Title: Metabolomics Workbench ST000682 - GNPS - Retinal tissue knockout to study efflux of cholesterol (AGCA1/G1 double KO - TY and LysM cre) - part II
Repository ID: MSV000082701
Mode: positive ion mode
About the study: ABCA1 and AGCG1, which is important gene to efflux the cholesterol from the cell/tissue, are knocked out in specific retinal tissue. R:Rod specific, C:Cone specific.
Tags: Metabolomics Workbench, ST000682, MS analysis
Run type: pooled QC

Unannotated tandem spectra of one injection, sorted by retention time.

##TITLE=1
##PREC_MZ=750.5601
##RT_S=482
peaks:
88.1129;12%,359.0280;9%,429.0876;10%,579.5309;89%,668.5375;17%,684.1980;71%
684.4923;4%,694.5428;27%,703.5969;100%,750.5563;94%

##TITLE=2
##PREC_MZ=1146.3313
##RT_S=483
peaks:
355.0722;6%,361.2719;26%,371.1030;8%,389.3043;13%,392.2918;17%,417.3371;8%
420.3271;7%,429.0883;6%,445.1186;5%,579.5361;14%,611.5360;9%,667.6060;6%
668.5358;8%,684.2026;9%,703.6003;12%,750.5557;22%,752.5563;56%,776.5602;9%
776.6542;26%,808.6213;100%,1146.3337;49%

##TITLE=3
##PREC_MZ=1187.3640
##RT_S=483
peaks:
355.0715;12%,361.2746;11%,371.1012;12%,389.3077;6%,392.2919;9%,417.3345;4%
429.0892;9%,445.1208;7%,579.5336;9%,611.5454;7%,667.6073;4%,668.5358;4%
684.2019;5%,703.5948;10%,750.5549;14%,752.5554;38%,776.5432;5%,776.6503;17%
808.6213;74%,1111.2928;7%,1146.3234;99%,1187.3481;100%

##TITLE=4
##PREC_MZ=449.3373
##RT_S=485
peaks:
59.0630;69%,149.0229;25%,301.1404;9%,391.2848;16%,413.2672;100%,449.3370;21%

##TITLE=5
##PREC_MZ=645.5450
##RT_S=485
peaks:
262.2527;24%,269.2249;5%,287.2367;7%,313.2773;4%,337.2705;29%,339.2903;12%
341.3058;52%,365.3030;4%,413.2623;7%,449.3430;4%,478.3885;9%,584.5815;8%
602.5843;100%,603.5355;84%,620.5959;20%,621.3124;7%,638.5728;41%,645.5443;60%

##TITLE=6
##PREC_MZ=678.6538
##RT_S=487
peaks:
419.3527;10%,475.4137;14%,548.5029;10%,642.5787;100%,678.6494;19%

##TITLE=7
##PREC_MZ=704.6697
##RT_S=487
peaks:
59.0627;9%,419.3515;6%,475.4120;10%,548.5051;9%,580.5362;6%,642.5738;100%
678.4766;11%,678.5679;6%,678.6478;38%,704.6663;54%

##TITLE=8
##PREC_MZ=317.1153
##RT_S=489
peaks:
88.1108;2%,124.1207;4%,216.0976;11%,258.2496;9%,274.9780;38%,292.9890;19%
317.1190;100%

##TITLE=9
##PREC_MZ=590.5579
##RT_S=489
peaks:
59.0630;100%,133.0860;13%,149.0577;29%,163.1090;8%,165.1596;6%,167.0696;12%
251.0505;8%,264.2682;15%,292.9940;18%,307.1217;6%,317.1096;39%,317.1703;8%
317.1972;8%,317.2138;9%,320.3176;7%,320.3311;9%,419.3505;25%,419.3731;9%
473.7537;6%,475.2267;8%,475.2864;51%,475.3130;19%,475.3359;11%,475.3752;12%
475.4123;17%,475.4559;6%,475.4955;9%,573.4326;8%

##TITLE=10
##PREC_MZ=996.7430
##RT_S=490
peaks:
184.0727;6%,413.2666;4%,652.5407;11%,654.6175;12%,778.6093;27%,837.5483;12%
837.6840;100%,996.7418;59%

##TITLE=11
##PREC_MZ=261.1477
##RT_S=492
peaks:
98.9763;10%,126.0660;8%,132.1386;100%,141.0012;4%,178.0199;12%,193.1695;8%
196.1377;40%,221.1417;30%,238.1484;39%,238.1911;17%

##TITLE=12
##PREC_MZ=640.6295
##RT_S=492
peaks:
238.1490;5%,279.0897;8%,282.2736;9%,309.3236;20%,310.3111;46%,327.3398;28%
366.2239;7%,366.2621;69%,366.3601;4%,575.5853;9%,593.4044;7%,593.4571;9%
593.4973;6%,593.5200;5%,593.5966;100%,604.5998;12%,622.5939;11%,622.6271;13%
640.6226;76%

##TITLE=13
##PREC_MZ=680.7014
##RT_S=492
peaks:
88.1124;7%,264.2693;6%,279.0901;11%,282.2807;5%,300.2975;6%,309.3250;9%
310.3097;30%,366.2629;55%,366.3561;5%,439.2006;9%,495.2533;7%,495.2811;8%
551.3246;18%,565.5186;4%,575.5684;4%,593.3495;7%,593.5967;61%,607.3898;28%
607.4326;8%,622.5948;10%,622.6240;21%,640.5151;9%,640.5735;8%,640.6212;80%
663.4519;100%,680.7084;16%

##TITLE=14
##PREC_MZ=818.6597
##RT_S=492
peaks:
184.0731;24%,279.0921;4%,309.3206;6%,310.3124;11%,327.3393;7%,366.2663;21%
439.2087;4%,495.2656;20%,551.3282;21%,593.4977;3%,593.5977;44%,607.3901;25%
622.6115;17%,633.5730;3%,640.6263;32%,663.4550;82%,680.4724;11%,680.5652;5%
680.6442;4%,680.6984;17%,760.5755;8%,818.6697;100%

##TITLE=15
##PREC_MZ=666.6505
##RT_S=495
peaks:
301.1404;100%,337.2190;6%,355.2822;6%,383.3168;16%,411.3481;14%,467.4099;18%
478.3917;18%,579.2950;9%,579.5347;36%,628.5516;33%

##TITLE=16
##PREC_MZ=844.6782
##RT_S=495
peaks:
184.0719;23%,301.1410;57%,337.2123;3%,342.3107;6%,355.2862;3%,365.2972;3%
383.3134;10%,411.3464;9%,439.3807;3%,439.3950;4%,467.4105;12%,478.3927;15%
495.4387;3%,579.3011;9%,579.5297;29%,628.4151;3%,628.5481;20%,628.5729;11%
631.5582;5%,648.6160;3%,649.5743;3%,666.5762;6%,666.6259;17%,666.6668;5%
786.5941;3%,844.6869;100%

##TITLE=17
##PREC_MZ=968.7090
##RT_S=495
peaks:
184.0735;16%,301.1415;18%,411.3473;4%,467.4072;5%,478.3911;6%,579.5309;8%
628.5566;8%,666.6292;6%,844.6786;73%,909.6294;4%,968.7134;100%

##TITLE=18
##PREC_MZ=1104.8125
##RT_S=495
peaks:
184.0736;4%,885.6800;4%,1009.6730;5%,1046.7616;100%,1068.7469;12%,1104.8164;39%

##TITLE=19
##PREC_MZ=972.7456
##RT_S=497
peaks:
184.0728;11%,806.5676;3%,918.6960;13%,969.6364;1%,972.7417;100%

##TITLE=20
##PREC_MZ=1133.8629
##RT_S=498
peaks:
184.0730;5%,946.7238;15%,972.7414;36%,1004.7711;5%,1046.7601;100%,1048.7621;4%

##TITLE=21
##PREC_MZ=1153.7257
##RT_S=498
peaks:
972.7443;7%,1046.7585;100%,1068.7393;22%,1133.6935;4%,1133.8540;10%,1153.7197;65%

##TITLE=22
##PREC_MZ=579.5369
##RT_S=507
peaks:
301.1408;100%,548.4259;26%,579.5337;43%

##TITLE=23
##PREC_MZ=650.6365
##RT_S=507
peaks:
604.6046;4%,605.5507;10%,632.6262;8%,640.5850;4%,644.5955;53%,645.5661;100%

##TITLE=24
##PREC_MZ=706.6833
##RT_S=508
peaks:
59.0623;5%,551.3241;5%,607.3883;6%,644.5972;11%,645.5643;20%,663.4551;20%
670.6119;100%,680.6682;12%,706.6770;25%

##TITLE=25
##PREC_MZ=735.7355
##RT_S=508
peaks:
184.0729;14%,495.2668;4%,607.3879;6%,644.5981;10%,645.5566;16%,663.4520;18%
670.6116;100%,680.6653;11%,706.6819;36%,735.7302;16%

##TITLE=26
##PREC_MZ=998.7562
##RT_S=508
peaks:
184.0722;16%,630.6222;1%,644.6003;2%,645.5562;3%,663.4506;3%,670.6083;23%
680.6601;2%,706.6807;9%,735.5702;26%,735.7294;6%,998.7581;100%

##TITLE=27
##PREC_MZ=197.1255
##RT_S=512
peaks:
113.0360;11%,130.1579;100%,137.1015;5%,139.0930;5%,141.0942;5%,155.0804;6%
155.9808;4%

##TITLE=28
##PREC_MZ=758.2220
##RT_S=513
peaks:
149.0442;1%,221.0830;1%,225.0428;1%,239.0948;2%,281.0505;3%,295.1036;1%
299.0620;12%,341.0183;1%,344.9770;1%,355.0707;5%,359.0285;5%,415.0367;5%
429.0892;8%,503.1082;12%,666.6157;1%,671.5487;1%,671.6151;12%,741.2030;1%
755.8055;1%,758.2230;100%

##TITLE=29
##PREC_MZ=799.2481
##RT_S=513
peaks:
59.0621;7%,299.0613;17%,355.0695;5%,359.0270;9%,415.0383;6%,429.0894;9%
503.1090;14%,758.2245;100%,799.2490;46%

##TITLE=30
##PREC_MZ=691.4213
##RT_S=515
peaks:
284.2949;7%,301.1404;37%,311.2961;7%,366.2635;11%,413.2654;100%,568.5661;87%
691.4232;27%
